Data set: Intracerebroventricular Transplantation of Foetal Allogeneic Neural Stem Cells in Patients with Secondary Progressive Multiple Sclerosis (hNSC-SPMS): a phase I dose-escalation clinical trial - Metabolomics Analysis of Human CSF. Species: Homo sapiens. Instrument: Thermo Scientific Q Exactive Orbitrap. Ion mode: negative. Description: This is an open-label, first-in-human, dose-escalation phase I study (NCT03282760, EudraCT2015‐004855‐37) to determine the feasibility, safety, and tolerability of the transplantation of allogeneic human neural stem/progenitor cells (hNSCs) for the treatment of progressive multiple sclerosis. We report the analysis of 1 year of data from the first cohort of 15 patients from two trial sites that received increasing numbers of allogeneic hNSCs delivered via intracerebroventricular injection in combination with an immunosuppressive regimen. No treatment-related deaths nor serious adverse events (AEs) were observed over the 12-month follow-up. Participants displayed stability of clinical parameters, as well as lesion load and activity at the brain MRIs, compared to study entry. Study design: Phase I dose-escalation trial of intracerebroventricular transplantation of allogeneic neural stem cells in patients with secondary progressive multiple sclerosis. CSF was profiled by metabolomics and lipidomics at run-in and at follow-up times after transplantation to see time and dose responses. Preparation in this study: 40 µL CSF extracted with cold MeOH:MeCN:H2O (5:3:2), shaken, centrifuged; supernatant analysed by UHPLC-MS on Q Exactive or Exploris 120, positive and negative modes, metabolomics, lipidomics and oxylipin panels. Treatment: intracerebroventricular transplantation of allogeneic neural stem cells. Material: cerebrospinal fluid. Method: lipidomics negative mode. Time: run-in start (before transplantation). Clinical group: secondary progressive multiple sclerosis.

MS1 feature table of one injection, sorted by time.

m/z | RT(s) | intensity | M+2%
321.051 | 203 | 1.1e4 | -
251.140 | 203 | 9.8e3 | -
162.066 | 203 | 8.8e3 | -
222.679 | 204 | 2.3e4 | -
394.982 | 204 | 1.1e4 | -
265.156 | 204 | 9.6e3 | -
174.954 | 204 | 1.5e4 | -
655.160 | 204 | 1.3e4 | -
152.082 | 204 | 9.6e3 | -
367.359 | 205 | 7.5e4 | -
533.353 | 205 | 3.7e4 | -
535.407 | 205 | 1.8e4 | -
360.977 | 205 | 1.4e4 | -
189.007 | 205 | 3.8e4 | -
247.014 | 205 | 1.2e4 | -
184.010 | 205 | 1.1e4 | -
279.172 | 205 | 1.0e4 | -
346.001 | 205 | 1.0e4 | -
674.129 | 205 | 8.1e3 | -
312.172 | 205 | 8.0e3 | -
144.102 | 205 | 7.6e3 | -
519.391 | 205 | 6.3e4 | -
330.984 | 205 | 2.1e4 | -
210.124 | 205 | 1.6e4 | -
241.119 | 205 | 1.2e4 | -
272.151 | 205 | 1.1e4 | -
226.144 | 206 | 2.5e4 | -
804.577 | 206 | 1.6e4 | -
254.949 | 206 | 1.6e4 | -
821.568 | 206 | 1.3e4 | -
203.990 | 206 | 1.2e4 | -
223.977 | 206 | 1.0e4 | -
182.093 | 206 | 1.0e4 | -
200.173 | 206 | 9.7e3 | -
215.093 | 206 | 8.7e3 | -
669.121 | 206 | 7.2e3 | -
818.593 | 206 | 9.3e4 | 16
194.981 | 206 | 2.9e4 | -
374.993 | 206 | 2.5e4 | -
596.101 | 206 | 1.4e4 | -
156.102 | 206 | 1.3e4 | -
377.986 | 206 | 1.1e4 | -
177.967 | 206 | 1.1e4 | -
233.130 | 206 | 9.6e3 | -
512.362 | 206 | 8.9e3 | -
364.989 | 207 | 1.7e4 | -
663.569 | 207 | 1.3e4 | -
208.950 | 207 | 1.1e4 | -
205.997 | 207 | 9.9e3 | -
226.120 | 207 | 9.0e3 | -
208.098 | 207 | 8.4e3 | -
237.029 | 207 | 2.4e4 | -
156.980 | 207 | 1.3e4 | -
579.358 | 207 | 1.0e4 | -
233.155 | 207 | 8.8e3 | -
520.394 | 207 | 2.7e4 | -
868.609 | 207 | 1.1e4 | -
299.051 | 207 | 9.4e3 | -
491.091 | 207 | 9.2e3 | -
844.608 | 207 | 9.2e3 | -
534.409 | 208 | 9.9e4 | -
381.374 | 208 | 3.2e4 | -
511.359 | 208 | 2.4e4 | -
223.108 | 208 | 1.1e4 | -
597.100 | 208 | 9.3e3 | -
214.108 | 208 | 8.2e3 | -
236.977 | 208 | 7.5e3 | -
509.362 | 208 | 5.6e4 | -
223.120 | 208 | 1.1e4 | -
347.974 | 208 | 1.1e4 | -
147.055 | 208 | 1.0e4 | -
656.159 | 208 | 9.3e3 | -
127.000 | 208 | 7.3e3 | -
212.948 | 209 | 1.3e4 | -
431.033 | 209 | 9.8e3 | -
139.050 | 209 | 7.8e3 | -
127.086 | 209 | 1.3e4 | -
199.108 | 209 | 1.1e4 | -
214.189 | 209 | 9.9e3 | -
594.376 | 210 | 1.7e4 | -
647.109 | 210 | 1.2e4 | -
272.151 | 210 | 1.0e4 | -
448.083 | 210 | 9.4e3 | -
719.344 | 210 | 9.3e3 | -
701.334 | 210 | 9.0e3 | -
195.018 | 210 | 8.2e3 | -
184.134 | 210 | 7.1e3 | -
135.055 | 210 | 1.0e4 | -
286.203 | 210 | 8.7e3 | -
395.390 | 211 | 2.0e4 | -
231.090 | 211 | 9.4e3 | -
216.880 | 211 | 8.0e3 | -
174.001 | 211 | 2.5e4 | -
187.108 | 211 | 9.5e3 | -
279.076 | 211 | 9.1e3 | -
593.374 | 212 | 4.0e4 | -
655.553 | 212 | 1.3e4 | -
244.156 | 212 | 1.3e4 | -
160.097 | 212 | 1.1e4 | -
182.118 | 212 | 8.5e3 | -
261.146 | 212 | 1.6e4 | -
279.172 | 212 | 1.0e4 | -
205.997 | 212 | 1.0e4 | -
286.003 | 212 | 7.0e3 | -
425.054 | 212 | 1.2e4 | -
220.014 | 212 | 7.3e3 | -
198.077 | 213 | 1.3e4 | -
205.159 | 213 | 1.0e4 | -
204.124 | 213 | 9.3e3 | -
214.189 | 213 | 7.8e3 | -
156.998 | 213 | 7.8e3 | -
157.061 | 213 | 2.4e4 | -
251.140 | 214 | 8.8e3 | -
171.014 | 214 | 1.5e4 | -
272.151 | 215 | 7.9e3 | -
205.098 | 215 | 1.0e4 | -
182.093 | 215 | 9.4e3 | -
201.098 | 215 | 9.2e3 | -
243.054 | 215 | 8.6e3 | -
548.425 | 215 | 1.3e4 | -
199.046 | 215 | 1.2e4 | -
126.055 | 215 | 1.1e4 | -
143.082 | 215 | 9.7e3 | -
779.518 | 216 | 1.0e4 | -
145.086 | 216 | 9.8e3 | -
196.109 | 216 | 7.8e3 | -
425.276 | 217 | 8.2e3 | -
239.202 | 217 | 7.4e3 | -
152.082 | 218 | 8.5e3 | -
617.483 | 219 | 5.3e4 | 16
703.544 | 219 | 1.5e4 | -
213.124 | 219 | 1.3e4 | -
139.050 | 219 | 7.8e3 | -
655.553 | 220 | 2.3e4 | -
189.861 | 220 | 9.0e3 | -
306.201 | 220 | 6.8e3 | -
222.679 | 220 | 2.1e4 | -
223.376 | 220 | 2.0e4 | -
189.113 | 220 | 1.1e4 | -
259.122 | 220 | 9.2e3 | -
235.145 | 220 | 8.2e3 | -
215.129 | 220 | 7.9e3 | -
243.135 | 220 | 7.8e3 | -
195.077 | 220 | 1.0e4 | -
391.316 | 220 | 9.8e3 | -
223.120 | 220 | 9.5e3 | -
323.221 | 220 | 7.8e3 | -
192.077 | 220 | 7.2e3 | -
605.447 | 221 | 1.5e4 | -
272.151 | 221 | 8.6e3 | -
142.086 | 221 | 8.5e3 | -
188.082 | 221 | 8.5e3 | -
755.528 | 221 | 1.6e4 | -
674.568 | 221 | 1.1e4 | -
473.219 | 221 | 1.0e4 | -
719.150 | 221 | 9.5e3 | -
208.098 | 221 | 7.3e3 | -
225.186 | 221 | 6.7e3 | -
779.572 | 222 | 1.1e4 | -
301.024 | 222 | 8.7e3 | -
182.118 | 222 | 8.4e3 | -
361.990 | 222 | 8.4e3 | -
177.981 | 222 | 8.1e3 | -
243.180 | 222 | 7.9e3 | -
702.545 | 222 | 3.5e4 | -
431.033 | 222 | 7.2e3 | -
449.044 | 223 | 7.4e3 | -
551.033 | 223 | 7.3e3 | -
371.157 | 223 | 7.2e3 | -
683.584 | 223 | 2.4e4 | -
782.547 | 223 | 1.4e4 | -
747.546 | 223 | 1.4e4 | -
320.955 | 223 | 7.6e3 | -
253.075 | 223 | 7.3e3 | -
701.541 | 223 | 6.3e4 | -
673.564 | 223 | 1.7e4 | -
175.087 | 223 | 1.0e4 | -
168.913 | 223 | 8.1e3 | -
756.530 | 224 | 1.2e4 | -
187.108 | 224 | 1.1e4 | -
150.055 | 224 | 1.0e4 | -
221.049 | 224 | 9.9e3 | -
214.189 | 224 | 8.9e3 | -
161.071 | 224 | 8.6e3 | -
292.062 | 224 | 8.1e3 | -
242.140 | 224 | 8.9e3 | -
418.196 | 224 | 8.9e3 | -
223.109 | 224 | 7.9e3 | -
783.548 | 225 | 1.0e4 | -
223.120 | 225 | 9.6e3 | -
479.256 | 225 | 9.1e3 | -
234.125 | 225 | 8.7e3 | -
327.193 | 225 | 7.5e3 | -
687.579 | 225 | 1.1e5 | 24
761.561 | 225 | 7.4e4 | -
704.569 | 225 | 6.3e4 | -
706.573 | 225 | 1.0e4 | -
245.151 | 225 | 7.3e3 | -
678.553 | 225 | 6.8e4 | -
159.102 | 225 | 1.1e4 | -
